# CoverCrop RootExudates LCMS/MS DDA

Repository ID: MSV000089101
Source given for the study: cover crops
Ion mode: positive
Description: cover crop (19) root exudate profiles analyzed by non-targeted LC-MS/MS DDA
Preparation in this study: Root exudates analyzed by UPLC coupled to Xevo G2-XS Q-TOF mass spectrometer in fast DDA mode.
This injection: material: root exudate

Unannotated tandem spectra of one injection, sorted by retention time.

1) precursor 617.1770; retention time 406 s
- 101.067 (357)
- 176.110 (209)
- 211.080 (552)
- 287.112 (349)
- 287.171 (229)
- 312.210 (244)
- 315.098 (306)
- 317.124 (551)
- 331.097 (271)
- 343.096 (256)
- 462.134 (999)
- 480.145 (577)
- 481.149 (373)
- 523.344 (225)
- 581.350 (369)
- 599.190 (322)
- 599.384 (264)
- 600.193 (309)

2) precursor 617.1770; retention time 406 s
- 134.057 (251)
- 163.149 (256)
- 215.139 (315)
- 227.179 (277)
- 328.091 (246)
- 332.090 (251)
- 368.086 (262)
- 389.292 (262)
- 425.271 (303)
- 425.328 (429)
- 435.138 (324)
- 449.310 (450)
- 452.147 (282)
- 462.140 (999)
- 480.159 (486)
- 599.193 (372)
- 599.349 (359)
- 599.365 (458)

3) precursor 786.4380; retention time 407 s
- 116.059 (123)
- 134.061 (999)
- 152.073 (605)
- 251.191 (102)
- 261.154 (101)
- 420.321 (110)
- 424.329 (102)
- 447.023 (124)
- 449.308 (263)
- 467.325 (329)
- 485.335 (99)
- 599.352 (97)
- 617.372 (421)
- 618.366 (382)
- 636.394 (530)
- 768.429 (232)
- 769.421 (114)
- 769.442 (190)

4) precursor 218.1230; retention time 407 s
- 55.057 (86)
- 85.103 (64)
- 91.055 (999)
- 95.963 (69)
- 105.071 (58)
- 117.070 (135)
- 121.063 (60)
- 131.082 (71)
- 131.091 (82)
- 133.071 (109)
- 136.081 (60)
- 145.097 (73)
- 158.112 (87)
- 159.116 (78)
- 163.039 (89)
- 176.059 (65)
- 201.049 (111)
- 202.081 (89)

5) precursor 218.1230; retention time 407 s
- 91.057 (999)
- 105.072 (243)
- 117.072 (160)
- 118.919 (117)
- 121.103 (142)
- 129.068 (262)
- 131.086 (172)
- 133.106 (129)
- 142.079 (182)
- 143.085 (240)
- 145.096 (139)
- 145.106 (198)
- 155.075 (132)
- 163.034 (142)
- 171.037 (135)
- 173.131 (157)
- 203.092 (166)
- 209.031 (206)

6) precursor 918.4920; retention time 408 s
- 120.044 (136)
- 249.196 (140)
- 414.150 (160)
- 451.322 (252)
- 469.350 (230)
- 487.347 (510)
- 502.321 (159)
- 570.371 (134)
- 601.379 (282)
- 606.383 (999)
- 607.388 (292)
- 619.393 (138)
- 624.392 (570)
- 625.394 (338)
- 756.412 (187)
- 756.438 (305)
- 756.467 (168)
- 918.489 (597)

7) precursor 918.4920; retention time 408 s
- 120.045 (542)
- 203.144 (323)
- 451.328 (433)
- 469.333 (995)
- 470.329 (333)
- 470.346 (428)
- 487.335 (761)
- 487.360 (751)
- 547.323 (303)
- 588.406 (244)
- 606.366 (469)
- 606.387 (467)
- 624.396 (761)
- 625.403 (259)
- 739.421 (413)
- 756.425 (820)
- 764.885 (482)
- 918.491 (999)

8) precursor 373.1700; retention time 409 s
- 119.085 (999)
- 119.095 (328)
- 132.027 (170)
- 137.097 (227)
- 158.096 (227)
- 159.115 (199)
- 159.122 (345)
- 163.107 (191)
- 173.103 (206)
- 191.094 (201)
- 205.132 (273)
- 216.113 (232)
- 286.166 (320)
- 287.201 (495)
- 327.138 (217)
- 328.177 (299)
- 329.211 (304)
- 333.165 (201)

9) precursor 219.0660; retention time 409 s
- 79.060 (49)
- 91.058 (64)
- 105.067 (42)
- 105.074 (54)
- 109.011 (60)
- 115.065 (47)
- 130.078 (41)
- 131.086 (56)
- 136.022 (50)
- 145.096 (49)
- 145.103 (73)
- 150.043 (40)
- 151.033 (318)
- 151.039 (98)
- 152.033 (81)
- 163.034 (999)
- 189.045 (56)
- 217.083 (167)

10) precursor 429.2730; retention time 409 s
- 121.070 (289)
- 149.027 (403)
- 158.096 (265)
- 161.094 (265)
- 175.121 (259)
- 187.085 (409)
- 211.148 (379)
- 265.169 (289)
- 267.176 (265)
- 269.190 (373)
- 269.201 (331)
- 278.204 (349)
- 348.284 (488)
- 389.164 (295)
- 389.195 (259)
- 393.283 (999)
- 411.291 (782)
- 429.277 (933)

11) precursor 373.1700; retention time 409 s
- 105.034 (298)
- 107.087 (216)
- 117.069 (112)
- 119.086 (999)
- 119.095 (353)
- 145.098 (306)
- 147.075 (167)
- 147.083 (368)
- 160.124 (131)
- 173.098 (135)
- 181.022 (112)
- 205.126 (180)
- 217.068 (150)
- 300.272 (137)
- 312.203 (115)
- 313.212 (153)
- 333.156 (118)
- 333.186 (115)

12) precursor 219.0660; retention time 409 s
- 83.012 (79)
- 105.070 (242)
- 109.014 (136)
- 109.071 (58)
- 117.073 (62)
- 119.087 (169)
- 129.070 (220)
- 133.101 (60)
- 136.024 (185)
- 145.106 (65)
- 151.028 (148)
- 151.038 (279)
- 159.117 (88)
- 163.028 (417)
- 163.036 (999)
- 189.052 (154)
- 217.075 (91)
- 217.088 (78)

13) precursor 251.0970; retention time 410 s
- 67.053 (177)
- 105.074 (343)
- 117.073 (652)
- 119.088 (999)
- 130.086 (262)
- 141.056 (679)
- 159.125 (154)
- 179.085 (235)
- 179.103 (162)
- 180.094 (235)
- 192.989 (162)
- 209.117 (212)
- 218.107 (162)
- 223.128 (451)
- 223.140 (181)
- 233.161 (158)
- 234.051 (239)
- 237.159 (633)

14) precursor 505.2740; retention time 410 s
- 136.125 (162)
- 149.024 (593)
- 207.064 (941)
- 243.183 (153)
- 257.064 (137)
- 265.110 (999)
- 307.151 (156)
- 322.747 (147)
- 326.088 (156)
- 336.172 (141)
- 359.185 (134)
- 371.265 (147)
- 379.223 (134)
- 404.206 (147)
- 409.230 (141)
- 467.207 (192)
- 470.295 (141)
- 488.233 (153)

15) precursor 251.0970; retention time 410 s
- 91.055 (621)
- 93.071 (307)
- 105.061 (524)
- 105.071 (620)
- 117.070 (710)
- 119.084 (844)
- 130.079 (371)
- 141.058 (999)
- 147.072 (445)
- 147.078 (384)
- 161.135 (614)
- 181.087 (320)
- 191.096 (397)
- 222.129 (537)
- 234.044 (429)
- 234.061 (377)
- 236.139 (652)
- 237.166 (458)

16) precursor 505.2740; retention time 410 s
- 112.118 (161)
- 121.105 (318)
- 129.098 (239)
- 149.025 (999)
- 207.061 (385)
- 207.071 (238)
- 211.082 (186)
- 257.060 (153)
- 265.109 (831)
- 265.125 (288)
- 336.157 (161)
- 390.304 (322)
- 404.198 (206)
- 420.007 (202)
- 430.297 (206)
- 487.324 (219)
- 488.250 (157)
- 489.150 (173)

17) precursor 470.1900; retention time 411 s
- 122.070 (351)
- 149.025 (643)
- 161.127 (159)
- 173.136 (151)
- 207.066 (999)
- 207.077 (267)
- 237.164 (159)
- 249.154 (168)
- 249.168 (167)
- 265.108 (201)
- 341.111 (133)
- 412.155 (161)
- 412.176 (468)
- 417.332 (213)
- 429.207 (264)
- 430.146 (174)
- 435.306 (144)
- 435.324 (231)

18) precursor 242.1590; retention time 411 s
- 137.064 (43)
- 184.112 (74)
- 185.123 (999)
- 186.122 (154)
- 199.133 (70)
- 209.121 (53)
- 224.143 (187)
- 224.154 (57)

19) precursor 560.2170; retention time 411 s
- 135.118 (214)
- 167.026 (93)
- 219.140 (161)
- 248.057 (796)
- 257.058 (999)
- 258.061 (130)
- 261.035 (163)
- 278.124 (161)
- 282.149 (91)
- 359.145 (117)
- 365.178 (95)
- 393.084 (148)
- 403.322 (91)
- 424.115 (115)
- 438.370 (95)
- 476.775 (95)
- 483.109 (267)
- 551.294 (107)

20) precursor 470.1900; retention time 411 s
- 121.101 (253)
- 122.109 (432)
- 149.024 (999)
- 173.138 (320)
- 174.144 (353)
- 189.050 (241)
- 207.063 (590)
- 207.073 (471)
- 209.139 (438)
- 211.152 (236)
- 215.143 (281)
- 263.214 (241)
- 278.172 (230)
- 299.203 (258)
- 303.196 (393)
- 409.394 (297)
- 412.166 (325)
- 453.333 (398)

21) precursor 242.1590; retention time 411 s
- 184.115 (53)
- 185.121 (999)
- 186.127 (65)
- 198.131 (51)
- 199.137 (60)
- 209.118 (66)
- 224.144 (173)
- 225.141 (56)

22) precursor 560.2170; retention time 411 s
- 107.086 (138)
- 121.099 (126)
- 147.120 (120)
- 163.157 (138)
- 193.128 (132)
- 248.052 (331)
- 257.059 (999)
- 261.031 (149)
- 278.126 (135)
- 300.117 (149)
- 321.064 (146)
- 483.104 (124)
- 502.312 (129)
- 517.358 (126)
- 520.293 (170)
- 542.233 (188)
- 542.293 (258)
- 543.347 (120)

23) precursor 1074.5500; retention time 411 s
- 275.071 (333)
- 435.337 (409)
- 602.263 (378)
- 620.366 (500)
- 648.752 (394)
- 733.619 (454)
- 735.058 (363)
- 867.363 (394)
- 914.330 (348)
- 931.867 (500)
- 984.492 (500)
- 1010.655 (515)
- 1038.393 (530)
- 1052.853 (348)
- 1054.004 (999)
- 1057.577 (378)
- 1067.349 (590)
- 1070.087 (363)

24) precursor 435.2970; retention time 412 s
- 95.086 (158)
- 129.074 (153)
- 135.124 (119)
- 163.114 (96)
- 163.152 (100)
- 168.140 (113)
- 171.125 (140)
- 183.039 (124)
- 185.140 (153)
- 199.136 (116)
- 213.130 (347)
- 237.150 (151)
- 253.055 (129)
- 268.123 (96)
- 284.170 (100)
- 312.281 (102)
- 395.148 (999)
- 395.206 (104)

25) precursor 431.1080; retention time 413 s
- 149.024 (999)
- 150.030 (64)
- 189.050 (77)
- 189.059 (106)
- 207.066 (851)
- 208.071 (67)
- 265.109 (175)
- 297.039 (290)
- 355.083 (151)

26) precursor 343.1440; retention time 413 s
- 116.084 (385)
- 130.066 (187)
- 159.084 (199)
- 165.048 (205)
- 182.114 (451)
- 187.121 (199)
- 209.135 (229)
- 220.951 (361)
- 223.144 (259)
- 239.125 (349)
- 240.230 (241)
- 255.121 (445)
- 255.134 (319)
- 257.118 (235)
- 297.169 (999)
- 297.238 (229)
- 298.169 (515)
- 302.183 (301)

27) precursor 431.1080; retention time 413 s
- 121.029 (48)
- 149.024 (999)
- 150.025 (50)
- 189.056 (147)
- 207.066 (629)
- 208.064 (64)
- 265.107 (225)
- 271.208 (40)
- 297.041 (297)
- 298.043 (63)
- 355.083 (177)

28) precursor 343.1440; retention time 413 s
- 95.090 (106)
- 145.099 (197)
- 167.079 (95)
- 180.977 (122)
- 207.175 (103)
- 208.107 (114)
- 211.099 (91)
- 215.111 (266)
- 220.954 (141)
- 231.097 (91)
- 231.170 (137)
- 248.241 (95)
- 255.159 (114)
- 279.213 (148)
- 283.217 (95)
- 297.171 (999)
- 316.108 (103)
- 325.239 (152)

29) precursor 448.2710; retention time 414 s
- 70.071 (140)
- 149.024 (999)
- 207.060 (373)
- 207.068 (836)
- 208.073 (138)
- 249.122 (187)
- 265.108 (443)
- 277.177 (122)
- 297.045 (203)
- 298.041 (137)
- 337.183 (102)
- 355.083 (377)
- 407.225 (218)
- 407.242 (146)
- 408.225 (144)
- 413.123 (221)
- 414.116 (124)
- 448.265 (189)

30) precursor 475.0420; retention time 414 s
- 189.050 (567)
- 201.070 (715)
- 225.017 (477)
- 229.048 (491)
- 239.187 (999)
- 251.032 (443)
- 280.145 (386)
- 293.180 (408)
- 311.694 (522)
- 347.298 (431)
- 359.019 (454)
- 417.063 (488)
- 418.060 (670)
- 435.231 (397)
- 439.258 (454)
- 453.246 (488)
- 457.360 (579)
- 458.327 (454)

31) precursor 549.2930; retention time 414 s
- 129.071 (534)
- 133.088 (482)
- 189.167 (551)
- 230.249 (810)
- 237.168 (706)
- 325.184 (655)
- 343.092 (568)
- 372.174 (999)
- 469.074 (706)
- 479.271 (517)
- 505.288 (568)
- 506.289 (706)
- 509.275 (502)
- 509.293 (964)
- 514.280 (999)
- 532.161 (637)
- 532.273 (620)
- 540.298 (913)

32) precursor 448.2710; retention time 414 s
- 149.022 (398)
- 149.034 (185)
- 187.156 (97)
- 189.054 (106)
- 207.064 (999)
- 257.163 (76)
- 265.108 (287)
- 271.926 (135)
- 297.043 (133)
- 330.259 (131)
- 355.177 (83)
- 361.173 (89)
- 363.242 (103)
- 390.201 (81)
- 407.185 (90)
- 407.210 (109)
- 407.223 (119)
- 408.243 (90)

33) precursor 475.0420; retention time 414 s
- 131.094 (460)
- 133.100 (343)
- 166.120 (277)
- 251.041 (357)
- 265.111 (349)
- 277.093 (270)
- 332.927 (292)
- 334.239 (299)
- 374.169 (372)
- 399.049 (335)
- 417.055 (365)
- 418.058 (306)
- 421.321 (328)
- 435.157 (350)
- 435.176 (350)
- 441.255 (525)
- 457.267 (999)
- 458.331 (299)

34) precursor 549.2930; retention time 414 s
- 95.055 (110)
- 99.101 (69)
- 199.125 (54)
- 253.127 (65)
- 272.143 (58)
- 279.094 (54)
- 336.108 (91)
- 367.270 (69)
- 385.730 (58)
- 423.275 (64)
- 437.236 (92)
- 463.272 (58)
- 468.210 (64)
- 469.075 (79)
- 493.126 (64)
- 509.106 (58)
- 520.779 (87)
- 549.299 (999)

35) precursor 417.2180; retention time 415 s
- 112.049 (437)
- 134.033 (385)
- 143.088 (593)
- 159.005 (406)
- 208.091 (708)
- 212.074 (458)
- 246.136 (364)
- 315.133 (385)
- 315.168 (749)
- 323.203 (416)
- 331.177 (947)
- 357.125 (489)
- 363.301 (416)
- 371.231 (999)
- 371.247 (375)
- 373.237 (614)
- 376.032 (395)
- 400.252 (458)

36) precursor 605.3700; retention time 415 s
- 130.047 (145)
- 138.057 (91)
- 147.121 (213)
- 149.136 (91)
- 175.058 (89)
- 210.156 (133)
- 216.159 (97)
- 247.180 (85)
- 289.192 (999)
- 290.194 (162)
- 327.148 (84)
- 339.198 (162)
- 412.298 (118)
- 446.229 (154)
- 464.240 (124)
- 467.331 (82)
- 588.326 (99)
- 605.362 (268)

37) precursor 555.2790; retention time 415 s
- 249.085 (89)
- 255.079 (140)
- 289.192 (922)
- 290.192 (156)
- 352.998 (131)
- 368.104 (89)
- 377.139 (91)
- 395.209 (114)
- 431.746 (100)
- 443.176 (96)
- 455.352 (166)
- 469.072 (93)
- 514.323 (128)
- 526.294 (166)
- 526.792 (180)
- 534.276 (93)
- 537.255 (98)
- 555.272 (999)

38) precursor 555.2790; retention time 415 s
- 191.115 (369)
- 213.159 (376)
- 289.188 (999)
- 297.108 (404)
- 352.994 (459)
- 363.195 (383)
- 372.142 (267)
- 374.214 (253)
- 394.212 (424)
- 395.206 (308)
- 399.228 (315)
- 405.316 (321)
- 411.040 (541)
- 441.104 (281)
- 469.088 (452)
- 496.266 (267)
- 519.307 (262)
- 546.299 (376)

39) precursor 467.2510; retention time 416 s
- 118.031 (109)
- 155.040 (104)
- 160.128 (98)
- 168.100 (144)
- 173.051 (114)
- 193.162 (123)
- 225.132 (272)
- 271.117 (136)
- 275.130 (131)
- 277.190 (101)
- 377.270 (234)
- 426.265 (112)
- 427.259 (104)
- 427.292 (191)
- 431.211 (202)
- 431.283 (104)
- 450.292 (131)
- 467.257 (999)

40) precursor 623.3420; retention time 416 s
- 107.088 (165)
- 165.089 (247)
- 169.053 (225)
- 205.160 (236)
- 211.150 (200)
- 212.124 (233)
- 219.139 (363)
- 247.176 (999)
- 265.181 (162)
- 297.204 (184)
- 341.177 (184)
- 424.266 (176)
- 481.243 (168)
- 501.343 (268)
- 521.254 (179)
- 605.333 (358)
- 605.363 (733)
- 623.335 (513)

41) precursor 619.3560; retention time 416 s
- 134.068 (202)
- 151.061 (116)
- 152.066 (85)
- 173.072 (96)
- 175.148 (136)
- 207.104 (112)
- 289.191 (88)
- 341.202 (142)
- 375.271 (195)
- 451.326 (106)
- 469.338 (193)
- 487.344 (88)
- 541.381 (159)
- 593.220 (171)
- 601.390 (153)
- 602.387 (183)
- 604.384 (92)
- 619.364 (999)

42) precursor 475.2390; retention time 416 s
- 159.122 (148)
- 189.057 (135)
- 211.117 (125)
- 225.096 (168)
- 249.155 (267)
- 257.142 (128)
- 321.124 (142)
- 359.178 (122)
- 389.134 (125)
- 389.225 (198)
- 407.036 (175)
- 415.226 (201)
- 417.070 (390)
- 420.220 (188)
- 429.260 (171)
- 431.257 (359)
- 435.143 (122)
- 475.246 (999)

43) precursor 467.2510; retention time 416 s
- 99.044 (497)
- 119.089 (353)
- 121.103 (363)
- 163.120 (598)
- 176.076 (363)
- 179.137 (333)
- 185.114 (412)
- 193.085 (500)
- 201.139 (490)
- 229.073 (999)
- 235.161 (431)
- 243.130 (363)
- 279.166 (333)
- 286.197 (431)
- 321.198 (353)
- 363.049 (715)
- 391.171 (392)
- 427.164 (421)

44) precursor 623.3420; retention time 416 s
- 93.074 (149)
- 135.087 (181)
- 135.111 (158)
- 151.061 (157)
- 152.079 (184)
- 219.140 (208)
- 247.163 (173)
- 247.186 (234)
- 307.214 (149)
- 465.308 (235)
- 483.306 (224)
- 483.330 (243)
- 487.350 (168)
- 559.280 (171)
- 594.283 (168)
- 605.349 (999)
- 606.352 (309)
- 623.336 (263)

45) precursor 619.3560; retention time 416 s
- 95.090 (434)
- 187.150 (783)
- 205.162 (920)
- 231.139 (426)
- 261.150 (460)
- 347.162 (417)
- 411.294 (426)
- 432.170 (477)
- 433.304 (552)
- 451.325 (999)
- 452.253 (494)
- 452.322 (562)
- 462.251 (502)
- 469.323 (676)
- 469.343 (624)
- 541.357 (536)
- 584.361 (460)
- 601.368 (605)

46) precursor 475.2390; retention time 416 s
- 121.104 (372)
- 146.114 (465)
- 152.084 (635)
- 161.097 (508)
- 167.030 (339)
- 179.150 (500)
- 204.758 (322)
- 229.140 (533)
- 235.167 (347)
- 301.151 (339)
- 322.127 (381)
- 335.193 (415)
- 340.173 (448)
- 371.146 (389)
- 389.121 (322)
- 432.259 (711)
- 439.365 (389)
- 444.243 (999)

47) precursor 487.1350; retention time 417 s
- 81.071 (444)
- 95.087 (377)
- 157.098 (465)
- 159.117 (709)
- 175.153 (380)
- 203.144 (761)
- 205.158 (999)
- 223.176 (367)
- 265.143 (383)
- 375.274 (383)
- 393.281 (569)
- 409.319 (755)
- 430.144 (686)
- 451.322 (393)
- 467.213 (377)
- 469.304 (511)
- 469.336 (893)
- 469.354 (371)

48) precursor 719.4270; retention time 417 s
- 199.156 (132)
- 205.164 (178)
- 231.141 (135)
- 433.314 (180)
- 434.320 (159)
- 434.342 (201)
- 451.326 (260)
- 451.337 (114)
- 469.319 (175)
- 469.338 (412)
- 470.343 (175)
- 573.388 (154)
- 601.369 (999)
- 601.394 (658)
- 602.381 (813)
- 619.394 (760)
- 620.398 (379)
- 702.444 (117)

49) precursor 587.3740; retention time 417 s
- 149.139 (83)
- 175.152 (80)
- 177.174 (73)
- 187.147 (82)
- 205.166 (77)
- 223.165 (92)
- 223.174 (101)
- 229.160 (100)
- 231.140 (130)
- 231.177 (93)
- 277.120 (112)
- 429.297 (86)
- 451.321 (69)
- 451.336 (121)
- 469.335 (999)
- 470.338 (90)
- 487.341 (393)
- 488.340 (154)

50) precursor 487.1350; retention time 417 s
- 95.094 (546)
- 111.080 (516)
- 133.099 (456)
- 140.066 (496)
- 147.127 (496)
- 175.149 (891)
- 177.166 (629)
- 213.165 (516)
- 223.181 (536)
- 253.160 (436)
- 297.166 (436)
- 389.287 (436)
- 393.285 (526)
- 447.233 (506)
- 452.328 (585)
- 455.833 (595)
- 469.328 (784)
- 469.347 (999)

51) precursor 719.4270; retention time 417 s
- 221.166 (94)
- 249.182 (102)
- 330.082 (67)
- 360.225 (79)
- 373.219 (87)
- 433.318 (146)
- 451.325 (177)
- 469.329 (229)
- 470.341 (153)
- 487.336 (113)
- 528.920 (71)
- 589.389 (71)
- 601.381 (999)
- 602.377 (339)
- 602.397 (183)
- 619.390 (368)
- 619.416 (106)
- 620.395 (76)

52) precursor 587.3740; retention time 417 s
- 145.133 (164)
- 147.124 (209)
- 189.159 (164)
- 203.151 (151)
- 223.180 (140)
- 231.134 (185)
- 231.146 (159)
- 259.182 (193)
- 305.227 (166)
- 390.233 (159)
- 449.005 (137)
- 451.310 (201)
- 451.339 (491)
- 469.337 (999)
- 470.345 (166)
- 487.340 (613)
- 488.351 (145)
- 587.377 (178)

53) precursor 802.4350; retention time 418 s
- 134.059 (136)
- 134.071 (56)
- 152.071 (252)
- 237.147 (58)
- 247.171 (52)
- 265.180 (61)
- 377.289 (66)
- 388.200 (116)
- 388.213 (386)
- 389.207 (68)
- 389.219 (72)
- 670.398 (999)
- 670.444 (48)
- 671.387 (291)
- 671.412 (310)
- 672.402 (74)
- 746.340 (90)
- 802.429 (110)

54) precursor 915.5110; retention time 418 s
- 151.065 (42)
- 205.173 (36)
- 219.141 (55)
- 220.145 (17)
- 237.134 (19)
- 265.178 (20)
- 321.207 (18)
- 339.200 (18)
- 339.222 (215)
- 339.237 (46)
- 340.221 (30)
- 340.241 (26)
- 424.170 (17)
- 644.931 (24)
- 700.566 (18)
- 756.441 (18)
- 898.387 (42)
- 915.514 (999)

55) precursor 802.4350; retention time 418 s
- 134.061 (73)
- 152.066 (64)
- 152.075 (50)
- 237.146 (43)
- 388.210 (266)
- 389.219 (84)
- 652.384 (43)
- 670.396 (999)
- 671.398 (344)
- 802.426 (183)

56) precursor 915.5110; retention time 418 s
- 104.056 (19)
- 128.047 (23)
- 151.073 (48)
- 152.074 (53)
- 152.079 (27)
- 219.129 (23)
- 219.143 (34)
- 237.146 (53)
- 237.158 (25)
- 321.207 (21)
- 321.217 (39)
- 339.219 (231)
- 340.221 (22)
- 525.253 (37)
- 746.422 (19)
- 831.397 (27)
- 880.478 (26)
- 915.506 (999)

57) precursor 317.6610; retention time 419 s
- 79.055 (94)
- 91.059 (203)
- 105.068 (89)
- 119.090 (150)
- 131.088 (142)
- 134.061 (999)
- 137.102 (129)
- 152.071 (140)
- 153.103 (113)
- 187.144 (89)
- 256.260 (205)
- 256.270 (166)
- 256.282 (92)
- 261.188 (156)
- 299.179 (113)
- 300.194 (104)
- 300.269 (145)
- 300.286 (90)

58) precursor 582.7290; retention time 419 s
- 134.061 (999)
- 135.065 (303)
- 152.067 (134)
- 152.073 (340)
- 257.062 (193)
- 308.119 (157)
- 329.127 (110)
- 333.058 (133)
- 388.221 (285)
- 389.147 (882)
- 389.163 (161)
- 390.154 (163)
- 406.350 (102)
- 453.133 (132)
- 483.332 (136)
- 525.202 (135)
- 566.382 (100)
- 575.407 (195)

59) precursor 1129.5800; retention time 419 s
- 163.074 (304)
- 671.392 (885)
- 671.416 (577)
- 672.387 (563)
- 672.419 (533)
- 673.407 (999)
- 768.448 (228)
- 787.439 (308)
- 802.441 (180)
- 804.441 (328)
- 804.489 (309)
- 805.458 (585)
- 806.456 (191)
- 875.477 (200)
- 966.495 (605)
- 967.504 (885)
- 967.535 (459)
- 968.514 (617)

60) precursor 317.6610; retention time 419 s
- 91.055 (166)
- 95.084 (99)
- 106.066 (133)
- 119.094 (120)
- 123.082 (82)
- 134.060 (999)
- 135.063 (120)
- 135.087 (96)
- 135.123 (69)
- 173.135 (69)
- 187.149 (225)
- 211.151 (75)
- 229.156 (65)
- 243.174 (110)
- 256.267 (252)
- 261.188 (150)
- 272.198 (66)
- 299.178 (107)

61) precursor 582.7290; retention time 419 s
- 132.061 (125)
- 134.061 (622)
- 134.068 (153)
- 152.068 (153)
- 152.076 (94)
- 159.120 (97)
- 199.101 (146)
- 248.060 (205)
- 257.074 (240)
- 261.026 (224)
- 286.138 (95)
- 308.122 (162)
- 388.204 (195)
- 388.218 (347)
- 389.149 (999)
- 389.219 (122)
- 389.652 (146)
- 566.167 (110)

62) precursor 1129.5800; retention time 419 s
- 654.396 (167)
- 670.395 (417)
- 671.406 (999)
- 672.406 (695)
- 673.400 (659)
- 803.442 (178)
- 804.442 (203)
- 805.420 (125)
- 805.451 (411)
- 806.453 (155)
- 834.469 (185)
- 876.576 (185)
- 964.496 (173)
- 966.496 (242)
- 967.494 (425)
- 967.528 (601)
- 968.495 (146)
- 968.521 (243)

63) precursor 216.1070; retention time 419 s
- 116.050 (999)
- 128.064 (71)
- 134.059 (920)
- 134.065 (369)
- 135.063 (128)
- 142.078 (71)
- 171.116 (77)
- 175.145 (46)
- 187.133 (42)
- 199.156 (55)
- 202.086 (88)

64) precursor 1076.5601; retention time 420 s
- 152.069 (83)
- 469.334 (221)
- 470.334 (88)
- 585.384 (76)
- 602.381 (362)
- 620.398 (999)
- 621.403 (356)
- 621.420 (159)
- 752.434 (188)
- 752.470 (75)
- 753.444 (127)
- 896.481 (61)
- 914.477 (225)
- 914.509 (336)
- 915.484 (168)
- 915.522 (126)
- 950.697 (55)
- 1058.545 (96)

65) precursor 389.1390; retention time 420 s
- 134.059 (999)
- 141.130 (406)
- 152.080 (924)
- 210.134 (406)
- 245.091 (504)
- 254.226 (686)
- 267.099 (490)
- 275.214 (504)
- 284.062 (616)
- 285.198 (812)
- 289.185 (560)
- 295.022 (546)
- 297.224 (868)
- 307.220 (560)
- 337.173 (448)
- 344.240 (686)
- 349.152 (406)
- 361.264 (504)

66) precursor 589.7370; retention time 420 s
- 65.041 (45)
- 91.054 (65)
- 134.061 (999)
- 152.072 (507)
- 257.058 (64)
- 295.140 (59)
- 333.049 (60)
- 333.070 (95)
- 417.247 (75)
- 459.719 (57)
- 469.328 (80)
- 469.350 (63)
- 502.251 (53)
- 509.269 (43)
- 519.259 (62)
- 549.292 (57)
- 566.758 (157)
- 567.760 (60)

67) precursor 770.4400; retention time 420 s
- 134.058 (344)
- 134.066 (169)
- 152.071 (999)
- 229.159 (54)
- 375.283 (41)
- 433.313 (76)
- 451.319 (87)
- 451.338 (52)
- 452.314 (51)
- 469.351 (45)
- 470.327 (45)
- 583.373 (49)
- 602.382 (55)
- 752.453 (93)
- 770.449 (985)

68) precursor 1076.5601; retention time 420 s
- 433.310 (72)
- 469.326 (154)
- 584.382 (43)
- 584.400 (44)
- 602.382 (149)
- 602.404 (61)
- 603.393 (72)
- 620.396 (528)
- 621.394 (156)
- 734.436 (40)
- 752.439 (102)
- 753.453 (33)
- 914.467 (73)
- 914.498 (236)
- 915.493 (219)
- 915.541 (69)
- 1058.514 (44)
- 1076.549 (999)

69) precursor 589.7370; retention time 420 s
- 101.071 (99)
- 116.051 (99)
- 132.046 (95)
- 134.059 (999)
- 134.065 (371)
- 135.070 (137)
- 152.069 (425)
- 186.120 (101)
- 203.160 (82)
- 205.161 (87)
- 217.149 (190)
- 257.054 (87)
- 357.156 (93)
- 470.277 (118)
- 482.215 (91)
- 555.282 (93)
- 566.768 (146)
- 567.254 (82)

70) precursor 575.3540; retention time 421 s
- 189.165 (139)
- 207.177 (477)
- 231.141 (78)
- 417.314 (74)
- 435.327 (144)
- 436.335 (52)
- 453.338 (999)
- 454.339 (252)
- 575.354 (47)

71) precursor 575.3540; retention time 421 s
- 189.165 (170)
- 207.175 (474)
- 208.176 (66)
- 213.126 (44)
- 231.139 (59)
- 435.324 (126)
- 436.326 (40)
- 453.336 (999)
- 454.341 (280)

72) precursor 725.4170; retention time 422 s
- 119.091 (58)
- 189.163 (89)
- 189.171 (130)
- 191.187 (102)
- 231.141 (105)
- 339.221 (54)
- 393.324 (69)
- 417.310 (133)
- 545.354 (91)
- 558.383 (60)
- 567.365 (176)
- 585.382 (999)
- 586.383 (380)
- 603.393 (611)
- 604.379 (77)
- 604.407 (207)
- 707.412 (64)
- 725.412 (111)

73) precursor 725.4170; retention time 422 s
- 189.165 (310)
- 227.212 (89)
- 231.150 (167)
- 247.183 (109)
- 394.209 (91)
- 435.325 (107)
- 549.366 (108)
- 567.378 (100)
- 568.378 (134)
- 575.400 (150)
- 585.369 (713)
- 585.392 (999)
- 586.394 (410)
- 603.377 (285)
- 603.397 (553)
- 603.412 (212)
- 604.389 (508)
- 708.445 (183)

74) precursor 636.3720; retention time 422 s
- 134.059 (891)
- 134.069 (198)
- 151.059 (140)
- 152.072 (999)
- 153.091 (89)
- 178.164 (66)
- 204.190 (76)
- 243.178 (69)
- 283.189 (98)
- 297.206 (172)
- 301.070 (101)
- 312.124 (120)
- 383.266 (67)
- 449.306 (66)
- 481.236 (105)
- 502.323 (69)
- 619.403 (66)
- 620.221 (67)
